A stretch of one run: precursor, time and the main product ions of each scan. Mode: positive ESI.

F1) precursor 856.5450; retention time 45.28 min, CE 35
Product m/z	Relative intensity (%)
275.323	22
333.402	27
337.290	17
363.325	24
389.323	16
405.211	20
433.385	24
435.398	37
437.215	16
443.118	21
445.199	24
463.318	23
467.572	17
475.316	18
487.279	16
504.393	17
505.385	17
513.466	21
525.484	18
527.429	100
529.242	17
533.576	18
543.382	41
545.394	23
549.141	28
551.559	16
561.520	32
607.588	90
625.186	34
629.430	20
715.377	44
722.303	19
733.476	18
769.253	26
810.201	23
838.468	31

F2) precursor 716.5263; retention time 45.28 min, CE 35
Product m/z	Relative intensity (%)
575.397	100

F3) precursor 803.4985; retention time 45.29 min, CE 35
Product m/z	Relative intensity (%)
261.228	3
275.143	4
365.236	5
421.291	5
481.343	6
485.540	3
525.449	4
527.281	9
529.320	5
531.401	4
543.248	15
567.540	7
569.471	3
585.556	4
595.616	7
605.355	18
609.132	4
613.347	5
623.335	70
633.534	3
639.359	6
641.425	100
653.565	4
668.695	4
672.851	9
687.437	5
691.288	4
703.428	5
705.410	8
713.171	4
729.715	16
731.414	5
749.435	8
767.260	45
778.669	5
785.346	87

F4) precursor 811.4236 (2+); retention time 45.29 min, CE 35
Product m/z	Relative intensity (%)
666.188	14
666.946	6
680.360	67
681.435	4
722.964	18
728.499	4
736.788	100
737.470	34
788.503	26
793.672	12
802.076	5
995.502	3
1065.459	5
1066.497	9
1164.665	12
1165.523	17
1166.504	7
1221.723	5
1222.596	7

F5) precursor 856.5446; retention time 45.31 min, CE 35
Product m/z	Relative intensity (%)
269.114	9
313.229	9
333.378	14
349.316	21
353.420	9
361.087	8
423.401	10
431.427	8
447.466	12
453.545	9
463.378	29
467.436	8
471.377	12
475.400	19
487.578	8
513.420	28
515.574	24
525.551	10
527.314	100
531.503	8
533.346	9
537.417	9
543.376	13
545.300	7
591.214	10
607.437	54
609.607	28
617.438	18
623.499	20
625.485	43
649.674	8
657.583	7
769.098	9
781.943	18
787.351	9
838.347	22

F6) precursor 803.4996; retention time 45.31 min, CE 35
Product m/z	Relative intensity (%)
275.344	5
337.238	4
349.253	7
365.400	7
439.470	5
463.356	4
489.330	5
509.353	8
517.143	5
525.544	6
527.403	8
529.342	8
543.455	14
549.551	4
553.696	4
559.450	6
561.097	5
565.268	10
567.276	6
585.604	7
595.518	7
605.565	13
613.228	4
623.422	77
639.471	5
641.421	87
651.242	5
669.372	4
687.326	5
705.431	10
729.518	7
749.322	11
756.786	5
767.321	24
785.445	100
786.380	5

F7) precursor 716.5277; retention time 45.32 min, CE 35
Product m/z	Relative intensity (%)
575.415	100

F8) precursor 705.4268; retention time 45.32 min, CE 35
Product m/z	Relative intensity (%)
267.288	4
269.284	4
275.249	5
349.308	4
415.310	3
433.453	3
445.437	4
447.182	3
451.291	5
463.306	3
469.397	7
487.405	5
493.425	4
513.405	5
515.365	15
525.352	31
533.384	4
541.275	4
543.285	100
561.438	11
589.260	4
607.342	7
633.444	4
651.347	11
669.350	21
687.409	55

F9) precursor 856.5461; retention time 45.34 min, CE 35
Product m/z	Relative intensity (%)
269.198	18
305.360	19
333.412	15
349.260	12
389.408	12
393.391	14
403.349	13
415.367	17
417.431	21
423.357	20
429.240	17
439.277	14
463.423	20
467.326	13
483.408	14
509.443	17
513.321	25
515.335	22
525.580	22
527.438	100
543.560	20
549.226	16
560.424	27
567.618	14
589.540	13
605.380	17
607.392	52
609.596	18
625.404	61
635.098	13
640.488	16
644.727	16
689.358	14
769.541	17
837.904	19
838.804	16

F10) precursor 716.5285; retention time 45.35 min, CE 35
Product m/z	Relative intensity (%)
575.425	100

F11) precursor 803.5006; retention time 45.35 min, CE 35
Product m/z	Relative intensity (%)
267.026	4
275.271	5
347.111	4
351.182	4
387.843	4
451.248	7
481.215	4
513.441	4
525.316	8
527.445	13
529.449	7
531.318	8
543.395	18
553.455	4
561.300	5
567.569	9
595.507	4
605.454	8
613.502	9
623.361	51
639.500	4
641.436	100
659.427	7
665.798	5
672.833	17
687.288	9
705.361	12
707.458	4
713.208	7
729.622	10
731.695	5
749.477	8
757.407	4
766.935	9
767.589	26
785.330	88

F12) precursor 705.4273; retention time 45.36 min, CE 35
Product m/z	Relative intensity (%)
267.220	6
269.185	4
349.302	5
433.383	5
445.272	3
451.381	6
463.324	4
469.407	7
489.487	3
507.305	5
513.515	3
515.404	18
525.382	39
541.342	3
542.877	7
543.501	100
559.403	4
561.352	12
573.386	3
577.502	3
591.466	4
605.377	4
607.227	4
623.399	3
633.429	3
651.481	8
669.464	20
687.382	64

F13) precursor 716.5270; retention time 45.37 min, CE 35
Product m/z	Relative intensity (%)
575.410	100

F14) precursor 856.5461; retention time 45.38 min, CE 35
Product m/z	Relative intensity (%)
253.128	16
313.360	11
315.186	9
393.369	15
413.159	10
417.377	16
435.394	12
445.474	10
453.428	12
459.303	10
463.302	10
469.484	23
475.105	11
486.990	11
509.447	11
513.232	27
517.258	9
527.434	100
537.307	9
543.398	26
545.422	13
549.338	15
554.745	14
607.501	46
609.472	12
625.461	36
640.775	10
658.238	10
689.360	12
709.619	9
743.393	9
769.363	12
787.662	9
820.457	16
837.734	15
838.424	18

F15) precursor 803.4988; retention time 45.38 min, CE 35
Product m/z	Relative intensity (%)
275.304	6
471.276	7
501.306	14
511.242	9
517.411	6
525.633	9
531.259	8
535.227	6
541.519	7
543.126	13
545.406	8
549.487	5
553.989	8
561.348	8
565.411	7
567.505	5
585.517	7
595.436	12
605.293	12
611.492	5
623.423	66
641.465	100
653.516	6
655.477	8
659.331	8
672.681	17
687.562	7
703.320	5
728.672	7
729.398	8
731.462	13
749.377	19
751.490	7
767.270	28
771.931	9
785.368	86

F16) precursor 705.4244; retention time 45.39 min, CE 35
Product m/z	Relative intensity (%)
275.301	7
349.369	5
429.108	3
433.257	6
447.435	4
451.359	5
459.457	4
463.462	4
469.500	8
479.343	4
505.499	3
513.464	4
515.483	11
525.399	42
527.219	4
543.427	100
559.414	5
561.429	10
567.348	5
593.397	3
607.416	6
623.240	5
633.459	6
651.327	7
669.434	18
687.327	53

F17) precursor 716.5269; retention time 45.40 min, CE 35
Product m/z	Relative intensity (%)
575.423	100

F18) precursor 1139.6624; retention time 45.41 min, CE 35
Product m/z	Relative intensity (%)
1010.599	4
1081.549	100
1082.553	4
1111.536	3
1121.545	38

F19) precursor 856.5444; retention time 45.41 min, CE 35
Product m/z	Relative intensity (%)
248.284	22
281.708	32
307.730	18
311.329	27
368.422	18
373.132	19
421.384	41
433.341	21
435.221	16
471.204	16
486.565	20
491.405	21
497.461	20
507.569	22
509.118	24
513.230	24
515.425	50
527.412	100
543.251	48
545.360	25
549.424	18
553.456	22
600.242	28
607.314	55
607.984	24
609.551	31
625.351	59
653.341	25
715.967	21
719.690	27
769.353	18
771.428	21
810.374	58
813.087	17
833.604	21
838.094	65

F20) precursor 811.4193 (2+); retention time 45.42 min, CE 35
Product m/z	Relative intensity (%)
666.292	13
667.172	3
680.213	40
680.971	14
722.712	9
723.465	4
728.122	4
736.920	100
737.912	7
788.292	14
788.978	7
793.781	13
802.114	4
1065.333	3
1066.444	7
1164.552	8
1165.520	15
1166.550	4
1221.720	3
1222.613	6

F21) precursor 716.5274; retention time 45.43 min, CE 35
Product m/z	Relative intensity (%)
575.440	100

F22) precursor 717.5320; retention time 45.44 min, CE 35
Product m/z	Relative intensity (%)
575.736	17
576.478	100

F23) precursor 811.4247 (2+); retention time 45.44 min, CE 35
Product m/z	Relative intensity (%)
666.247	14
666.933	4
680.259	57
681.035	13
722.919	17
728.170	7
736.767	100
737.414	27
788.636	23
793.652	9
794.509	6
802.078	7
995.513	3
1065.396	4
1066.442	6
1164.573	7
1165.537	19
1166.496	6
1222.573	8

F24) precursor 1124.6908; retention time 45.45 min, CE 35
Product m/z	Relative intensity (%)
995.656	7
1065.696	19
1066.626	100
1067.563	3
1105.730	4
1106.639	27

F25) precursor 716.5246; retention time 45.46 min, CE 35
Product m/z	Relative intensity (%)
575.429	100

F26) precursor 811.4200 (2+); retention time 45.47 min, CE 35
Product m/z	Relative intensity (%)
666.421	15
680.238	41
680.998	14
722.838	9
723.654	3
728.037	4
736.362	16
736.965	100
737.902	7
788.490	17
789.437	3
793.668	9
801.829	4
802.445	3
995.495	4
1065.596	4
1066.478	7
1164.443	8
1165.442	17
1166.589	7
1221.521	4
1222.481	7
1223.440	3

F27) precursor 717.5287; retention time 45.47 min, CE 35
Product m/z	Relative intensity (%)
575.675	19
576.482	100

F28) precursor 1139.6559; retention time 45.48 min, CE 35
Product m/z	Relative intensity (%)
1010.474	4
1081.526	100
1082.586	4
1121.591	38

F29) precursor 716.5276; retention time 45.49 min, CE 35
Product m/z	Relative intensity (%)
575.454	100

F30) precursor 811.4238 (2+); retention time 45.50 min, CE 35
Product m/z	Relative intensity (%)
666.328	11
680.238	34
680.968	12
722.683	8
723.525	5
728.065	3
736.934	100
738.023	5
788.505	19
793.649	11
1065.408	3
1066.388	7
1164.498	6
1165.553	14
1166.559	3
1222.457	8

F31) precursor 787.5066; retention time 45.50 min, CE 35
Product m/z	Relative intensity (%)
502.440	4
513.510	5
515.379	6
558.506	5
607.494	30
625.404	100
637.319	5
643.570	4
689.455	4
733.357	5
751.613	5
769.410	21

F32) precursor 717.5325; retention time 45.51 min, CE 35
Product m/z	Relative intensity (%)
576.329	100

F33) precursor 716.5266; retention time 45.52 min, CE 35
Product m/z	Relative intensity (%)
575.416	100

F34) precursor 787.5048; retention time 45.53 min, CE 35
Product m/z	Relative intensity (%)
502.357	4
513.366	4
527.589	4
529.338	4
533.486	4
543.268	3
551.471	4
553.714	3
589.382	6
607.473	31
625.418	100
637.497	5
667.296	4
733.426	4
751.268	7
769.328	13

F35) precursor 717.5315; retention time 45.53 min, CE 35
Product m/z	Relative intensity (%)
575.841	31
576.494	100

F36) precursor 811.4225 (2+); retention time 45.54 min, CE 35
Product m/z	Relative intensity (%)
666.213	13
667.058	3
679.785	14
680.522	55
722.765	15
723.402	3
728.098	9
736.751	100
737.455	28
788.278	18
788.999	10
793.177	6
794.086	8
801.933	4
1065.456	5
1066.526	6
1164.630	10
1165.556	16
1166.514	5
1221.520	4
1222.566	8

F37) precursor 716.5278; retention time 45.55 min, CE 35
Product m/z	Relative intensity (%)
575.455	100

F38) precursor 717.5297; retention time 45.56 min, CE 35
Product m/z	Relative intensity (%)
575.587	38
576.466	100

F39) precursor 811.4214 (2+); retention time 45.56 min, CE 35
Product m/z	Relative intensity (%)
666.365	12
680.211	41
681.012	12
722.961	13
728.057	5
736.957	100
788.488	17
793.440	6
794.104	4
995.450	4
1066.413	7
1164.521	6
1165.539	15
1166.633	4
1222.543	7

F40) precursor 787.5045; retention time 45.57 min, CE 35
Product m/z	Relative intensity (%)
379.269	3
513.499	4
515.571	7
551.438	3
583.404	3
589.554	4
607.423	36
625.424	100
691.321	3
733.160	3
751.402	12
768.743	3
769.505	17

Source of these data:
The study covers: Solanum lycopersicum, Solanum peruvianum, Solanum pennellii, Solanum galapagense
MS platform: LTQ-FT (Thermo Fisher Scientific)
Run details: cultivar: LA1777; tissue: fruit; organism: Solanum habrochaites
Dataset: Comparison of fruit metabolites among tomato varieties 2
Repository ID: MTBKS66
